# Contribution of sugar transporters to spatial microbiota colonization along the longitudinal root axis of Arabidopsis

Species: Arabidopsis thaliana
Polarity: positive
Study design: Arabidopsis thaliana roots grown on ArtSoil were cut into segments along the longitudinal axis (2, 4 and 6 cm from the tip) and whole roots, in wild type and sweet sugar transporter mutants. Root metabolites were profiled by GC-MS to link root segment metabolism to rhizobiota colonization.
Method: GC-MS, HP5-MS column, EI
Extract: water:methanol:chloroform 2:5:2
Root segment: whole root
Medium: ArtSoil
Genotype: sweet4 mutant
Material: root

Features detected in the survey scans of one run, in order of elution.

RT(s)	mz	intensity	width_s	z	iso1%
362	146.1	4.5e3	1	-	-
365	99.0	2.0e3	3	-	-
365	174.0	1.3e4	1	1	14
365	115.0	4.0e3	2	-	-
365	89.0	3.6e3	2	-	-
366	228.0	4.8e3	1	1	19
366	128.1	5.2e3	2	-	-
367	97.1	5.2e3	2	-	-
367	95.0	2.0e3	2	-	-
367	98.1	3.6e3	3	-	-
368	151.0	1.0e4	1	1	16
368	166.0	3.4e3	1	1	17
368	70.1	1.2e4	3	-	-
368	84.1	1.1e4	2	-	-
368	113.1	8.6e3	1	1	14
368	99.1	4.3e3	2	-	-
368	170.1	1.8e3	1	-	-
369	83.0	2.3e3	5	-	-
369	174.1	8.7e3	1	-	-
369	112.1	4.5e3	3	-	-
370	146.1	4.7e3	2	-	-
370	176.0	1.7e3	2	-	-
370	193.0	9.1e3	1	-	-
370	189.0	8.9e3	1	-	-
370	140.0	4.2e3	1	-	-
370	96.0	4.0e3	2	-	-
370	211.0	3.1e3	1	-	-
370	205.0	3.0e3	1	-	-
370	175.0	2.7e3	2	-	-
370	203.0	2.4e3	1	-	-
370	162.9	2.0e3	1	-	-
370	264.0	1.8e3	1	-	-
370	178.9	1.8e3	2	-	-
370	247.0	8.1e3	1	1	25
370	263.0	5.8e3	1	-	-
370	176.9	5.4e3	1	-	-
370	265.0	4.9e3	1	1	27
370	190.0	2.4e3	1	-	-
370	194.0	2.2e3	1	-	-
370	123.9	2.2e3	1	-	-
370	299.1	1.9e3	2	-	-
370	145.0	2.4e3	2	-	-
371	186.0	3.0e3	2	-	-
371	256.0	1.9e3	1	1	18
371	187.1	3.8e3	2	-	-
371	103.9	3.2e3	2	-	-
371	89.9	1.5e3	11	-	-
372	85.1	1.1e4	1	-	-
372	84.1	4.2e3	1	-	-
372	99.0	2.0e3	2	-	-
373	66.9	6.3e3	2	-	-
373	151.0	1.8e3	2	-	-
373	101.1	9.0e3	1	-	-
373	102.0	7.7e3	2	-	-
373	87.0	6.1e3	2	-	-
373	94.0	2.1e3	2	-	-
373	129.0	6.8e3	2	-	-
373	115.0	5.4e3	2	-	-
373	61.0	4.9e3	2	-	-
373	88.9	4.4e3	2	-	-
373	175.0	4.2e3	1	1	20
373	203.0	4.0e3	1	1	25
376	285.0	2.5e3	1	1	16
376	174.1	8.2e3	1	-	-
377	221.0	4.1e3	1	1	17
378	197.1	2.4e3	1	-	-
378	251.0	2.7e3	1	1	18
379	83.0	1.9e3	2	-	-
379	117.0	1.1e4	2	-	-
379	129.1	3.3e3	2	-	-
379	145.0	1.9e3	2	-	-
379	116.0	1.5e3	3	-	-
380	146.1	4.1e3	2	-	-
381	105.0	4.8e3	3	-	-
381	120.0	1.6e3	2	-	-
382	177.1	1.3e4	1	1	18
382	133.0	9.0e3	2	-	-
382	205.0	1.1e4	1	1	20
382	161.0	5.6e3	1	-	-
383	207.0	1.3e4	2	1	22
383	281.1	4.4e3	2	1	27
383	193.0	3.3e3	2	1	22
383	237.0	3.4e3	1	-	-
385	124.0	1.9e3	2	-	-
386	173.1	3.8e3	1	1	20
387	66.9	2.3e3	7	-	-
387	201.1	1.2e4	2	1	18
387	117.0	7.0e3	2	-	-
387	145.1	6.8e3	1	-	-
387	160.1	6.3e3	1	1	15
387	98.1	5.2e3	2	-	-
387	144.0	3.7e3	2	-	-
387	109.0	1.8e3	3	-	-
388	83.1	3.6e3	2	-	-
388	129.0	3.1e3	2	-	-
388	146.1	4.4e3	2	-	-
390	154.0	3.4e3	1	1	16
391	170.0	6.9e3	1	1	14
391	120.0	2.6e3	2	-	-
391	217.0	4.8e3	2	1	21
